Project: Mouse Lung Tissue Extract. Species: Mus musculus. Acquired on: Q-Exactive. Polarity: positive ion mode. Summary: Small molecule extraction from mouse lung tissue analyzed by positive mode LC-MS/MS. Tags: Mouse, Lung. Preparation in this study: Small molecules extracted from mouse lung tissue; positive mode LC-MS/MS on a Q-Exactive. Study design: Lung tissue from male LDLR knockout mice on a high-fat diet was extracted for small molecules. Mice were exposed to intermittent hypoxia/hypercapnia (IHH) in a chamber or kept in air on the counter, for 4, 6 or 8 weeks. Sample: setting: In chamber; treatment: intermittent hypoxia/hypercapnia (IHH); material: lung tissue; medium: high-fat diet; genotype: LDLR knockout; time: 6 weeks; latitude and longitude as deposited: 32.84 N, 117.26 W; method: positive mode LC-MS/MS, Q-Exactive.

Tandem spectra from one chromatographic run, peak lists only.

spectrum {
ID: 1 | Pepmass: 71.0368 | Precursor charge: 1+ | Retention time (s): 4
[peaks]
56.9653 999
67.5102 216
55.0547 108
60.9581 56
57.0578 41
58.5051 34
}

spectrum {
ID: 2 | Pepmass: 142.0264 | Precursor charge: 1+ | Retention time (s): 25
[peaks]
113.9638 999
131.9745 595
72.9374 537
90.9476 354
124.9377 161
56.9427 146
98.0601 139
108.9583 90
126.0221 64
84.9597 60
95.0605 60
142.0281 58
96.0444 46
126.0916 45
100.0241 42
62.0067 38
116.9730 38
123.0567 36
101.0720 35
114.9674 33
128.0208 32
136.9546 30
}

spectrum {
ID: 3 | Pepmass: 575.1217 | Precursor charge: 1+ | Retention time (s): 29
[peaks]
307.0432 999
175.0019 197
308.0461 139
174.0389 118
306.0799 77
309.0423 65
159.0279 39
136.0620 39
485.3027 30
}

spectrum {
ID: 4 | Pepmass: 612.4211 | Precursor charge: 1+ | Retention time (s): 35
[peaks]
231.0433 999
177.0331 688
355.0729 573
235.0241 365
130.0517 308
131.0462 137
136.0635 130
201.9362 126
152.0583 112
199.0739 107
185.9627 99
97.0292 77
209.0093 63
179.0507 60
211.0217 59
482.9137 54
213.1227 52
84.9562 48
57.8936 45
63.0961 43
}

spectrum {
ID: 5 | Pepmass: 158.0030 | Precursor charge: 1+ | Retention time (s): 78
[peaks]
125.0028 999
97.0077 366
128.9510 366
113.9639 346
106.9920 331
55.9349 301
146.9615 292
131.9745 201
135.9457 172
153.9560 159
90.9477 128
125.9613 107
72.9374 107
88.9685 104
78.9972 59
107.9506 55
108.9584 36
141.9588 27
111.9685 25
105.9348 23
57.0704 21
73.9451 21
}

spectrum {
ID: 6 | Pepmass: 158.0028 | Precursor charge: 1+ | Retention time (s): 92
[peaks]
125.0027 999
128.9508 383
97.0076 380
106.9920 348
146.9614 330
55.9349 293
113.9638 261
135.9456 189
153.9559 171
131.9744 156
125.9612 113
72.9373 112
90.9476 110
88.9684 93
107.9504 70
95.0855 57
78.9972 54
108.9583 37
105.9349 23
57.0703 22
}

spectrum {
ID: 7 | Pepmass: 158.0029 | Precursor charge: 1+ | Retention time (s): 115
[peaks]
125.0027 999
97.0076 389
106.9920 334
128.9509 332
55.9349 300
146.9615 294
113.9637 182
135.9455 174
153.9559 140
131.9744 119
125.9610 106
90.9476 92
72.9374 86
88.9684 83
78.9972 60
107.9504 52
108.9583 40
57.0704 24
105.9361 23
73.9459 22
}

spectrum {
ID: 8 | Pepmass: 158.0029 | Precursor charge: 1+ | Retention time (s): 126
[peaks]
125.0027 999
97.0077 401
106.9920 352
128.9509 337
55.9349 290
146.9614 271
135.9457 180
113.9638 179
153.9560 136
131.9745 107
90.9477 96
125.9612 93
88.9685 84
72.9374 76
107.9505 64
78.9972 54
73.9452 25
70.9581 25
108.9595 24
105.9359 21
}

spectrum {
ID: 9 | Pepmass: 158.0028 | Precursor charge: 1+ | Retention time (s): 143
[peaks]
125.0027 999
97.0076 365
106.9920 344
128.9509 292
146.9615 280
55.9349 268
135.9456 159
153.9561 133
113.9638 100
88.9685 94
131.9745 88
90.9477 82
125.9611 78
72.9374 70
78.9972 55
107.9507 49
83.0856 38
108.9585 31
124.0466 30
55.0551 24
105.9360 21
69.0708 21
}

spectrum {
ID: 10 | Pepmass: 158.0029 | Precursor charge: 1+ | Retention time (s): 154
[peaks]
125.0027 999
97.0077 430
106.9920 344
128.9509 308
146.9615 257
55.9349 238
135.9455 138
153.9580 123
113.9638 103
90.9476 98
131.9745 95
125.9611 92
117.0700 86
88.9683 72
72.9374 52
78.9972 43
107.9504 43
57.0340 35
105.9350 33
108.9597 27
131.0874 23
73.9459 21
}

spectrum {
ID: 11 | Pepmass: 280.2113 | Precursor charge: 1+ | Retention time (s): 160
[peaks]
101.0598 999
113.0611 294
84.9604 110
149.0249 102
114.1252 62
72.8945 61
258.2977 55
}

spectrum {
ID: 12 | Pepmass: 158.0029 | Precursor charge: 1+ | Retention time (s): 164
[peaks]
125.0027 999
97.0077 416
106.9920 344
128.9509 320
55.9349 270
146.9615 244
135.9456 166
153.9560 132
113.9638 104
125.9612 84
72.9374 83
131.9745 77
90.9477 71
107.9504 61
88.9685 59
78.9979 47
123.1174 44
81.0708 32
108.9597 31
149.9866 23
70.9586 22
}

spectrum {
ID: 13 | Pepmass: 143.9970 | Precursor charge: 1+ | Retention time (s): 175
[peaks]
122.0194 999
121.9663 566
84.9598 518
99.0441 291
100.1120 239
102.9703 149
120.9809 77
120.0238 76
71.0494 75
97.0077 71
62.9294 68
127.0391 47
103.9556 43
79.0182 33
56.9652 29
116.9734 25
88.0241 24
81.0343 23
85.0292 21
98.0610 21
104.0097 21
}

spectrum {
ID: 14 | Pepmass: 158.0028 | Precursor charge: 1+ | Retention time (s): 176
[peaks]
125.0027 999
97.0076 384
106.9920 338
128.9509 311
55.9349 280
146.9614 252
135.9456 154
153.9559 136
125.9613 100
113.9638 86
90.9478 75
88.9684 69
72.9374 68
131.9744 66
78.9972 58
107.9503 41
108.9595 25
125.0555 22
}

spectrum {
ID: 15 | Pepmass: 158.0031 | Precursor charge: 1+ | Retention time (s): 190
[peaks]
125.0027 999
97.0077 385
106.9921 325
128.9510 320
55.9349 278
146.9615 259
135.9456 173
153.9560 135
125.9611 93
90.9476 92
113.9637 89
131.9743 89
88.9684 88
72.9374 67
78.9972 45
107.9517 41
117.9610 32
}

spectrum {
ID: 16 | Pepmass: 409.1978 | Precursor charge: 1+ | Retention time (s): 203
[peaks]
373.1690 999
391.1889 716
355.1629 232
374.1742 198
239.0612 128
392.1880 120
365.1681 90
347.1598 86
278.2674 71
356.1688 69
272.8991 69
76.1041 60
141.0558 57
}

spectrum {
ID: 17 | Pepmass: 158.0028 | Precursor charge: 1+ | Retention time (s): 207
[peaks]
125.0027 999
97.0076 383
106.9920 327
128.9509 327
55.9349 304
146.9614 260
135.9456 162
153.9559 159
113.9637 101
125.9612 96
131.9745 96
88.9685 90
72.9374 83
90.9477 76
107.9515 58
78.9980 56
108.9594 33
105.9355 27
57.0706 25
117.9605 24
}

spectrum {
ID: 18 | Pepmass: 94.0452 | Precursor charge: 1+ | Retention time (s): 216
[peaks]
71.0294 999
80.0345 330
72.0281 177
81.0333 76
67.0551 51
64.9556 33
91.9999 20
}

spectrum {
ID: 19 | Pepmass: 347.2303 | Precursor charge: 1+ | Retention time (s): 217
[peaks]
347.2303 999
136.0618 115
85.0290 17
270.0596 12
135.8241 11
118.1308 11
80.9356 10
68.8799 9
}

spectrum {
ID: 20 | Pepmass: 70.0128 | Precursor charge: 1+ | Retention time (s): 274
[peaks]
56.9652 999
67.5102 161
58.5054 39
}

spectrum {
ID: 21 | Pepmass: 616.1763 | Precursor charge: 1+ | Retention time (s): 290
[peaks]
616.1765 999
557.1630 467
558.1659 210
498.1501 118
499.1535 49
559.1697 28
}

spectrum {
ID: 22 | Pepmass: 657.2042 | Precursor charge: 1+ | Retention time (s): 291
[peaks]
616.1762 999
617.1791 506
557.1630 350
558.1659 153
59.0495 61
618.1804 60
498.1484 44
616.0788 37
499.1624 22
}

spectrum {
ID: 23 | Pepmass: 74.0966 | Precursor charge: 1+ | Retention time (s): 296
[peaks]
74.0967 999
56.0500 180
57.0339 75
59.5216 40
71.0299 31
68.5272 26
60.0222 7
58.0294 6
}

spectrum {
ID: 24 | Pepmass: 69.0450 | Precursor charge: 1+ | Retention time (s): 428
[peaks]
69.0450 999
68.0498 180
}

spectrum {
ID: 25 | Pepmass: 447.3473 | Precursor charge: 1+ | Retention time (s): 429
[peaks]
183.0419 999
155.0105 618
98.9850 239
71.0862 128
82.9900 92
184.0747 66
184.0476 63
114.9376 60
212.9209 59
104.8698 56
}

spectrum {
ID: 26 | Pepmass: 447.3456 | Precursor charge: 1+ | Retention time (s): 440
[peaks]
183.0418 999
155.0103 556
98.9851 260
225.2638 49
85.1018 44
378.4174 43
}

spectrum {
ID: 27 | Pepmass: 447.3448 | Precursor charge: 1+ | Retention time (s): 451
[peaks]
183.0445 999
155.0125 830
98.9852 297
184.0470 70
413.9559 41
252.0542 40
224.9430 34
146.9097 34
57.0709 32
196.1270 31
76.0727 29
}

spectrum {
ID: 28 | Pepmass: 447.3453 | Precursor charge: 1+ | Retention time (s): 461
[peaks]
183.0419 999
155.0104 754
98.9843 334
184.0473 107
280.7664 29
156.0153 27
53.9500 25
107.0785 23
61.9409 21
}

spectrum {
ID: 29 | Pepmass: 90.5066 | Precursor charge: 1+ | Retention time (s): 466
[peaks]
88.0042 999
89.0019 443
57.9352 140
87.0041 95
84.9458 69
59.9307 59
72.9373 42
74.9377 33
86.9412 29
}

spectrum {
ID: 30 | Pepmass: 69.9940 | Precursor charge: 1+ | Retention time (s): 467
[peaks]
56.9653 999
57.9353 475
59.9307 212
67.5102 197
54.0344 64
55.9349 64
58.5051 38
}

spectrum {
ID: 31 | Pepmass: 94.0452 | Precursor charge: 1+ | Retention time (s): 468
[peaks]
71.0294 999
80.0346 219
91.0010 196
72.0281 172
91.9996 126
81.0332 41
62.0242 32
}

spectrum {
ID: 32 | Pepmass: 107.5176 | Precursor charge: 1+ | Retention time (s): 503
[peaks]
86.0065 999
67.9352 330
95.0117 166
97.0086 115
88.0043 81
72.9374 48
85.0070 46
77.0012 41
87.0041 36
90.9476 30
67.0546 27
79.0550 23
70.9426 21
}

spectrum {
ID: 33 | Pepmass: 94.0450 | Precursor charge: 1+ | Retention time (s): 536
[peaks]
71.0293 999
80.0345 317
72.0281 213
56.9652 112
84.0158 97
67.0551 72
81.0338 69
53.9398 32
72.9376 31
}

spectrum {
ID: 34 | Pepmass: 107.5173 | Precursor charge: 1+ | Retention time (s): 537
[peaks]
86.0064 999
67.9352 174
95.0116 165
97.0090 129
85.0068 60
77.0020 44
72.9380 40
88.0051 38
87.0048 32
56.9656 26
67.0550 25
}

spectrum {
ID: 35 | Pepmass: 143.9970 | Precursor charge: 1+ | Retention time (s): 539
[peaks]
122.0193 999
84.9598 720
99.0440 308
121.9663 213
102.9702 192
100.1120 129
120.9809 120
116.9720 113
120.0236 74
127.0392 69
97.0076 66
71.0494 64
114.9655 39
113.9636 39
81.0335 34
56.9653 29
62.9294 29
72.9373 27
90.9478 26
85.0284 26
118.9677 26
132.9768 23
}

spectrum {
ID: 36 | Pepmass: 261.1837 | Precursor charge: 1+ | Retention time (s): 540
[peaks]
237.9118 999
57.0706 838
84.9602 500
205.1237 275
244.9807 255
116.0538 234
182.9962 217
213.1548 212
}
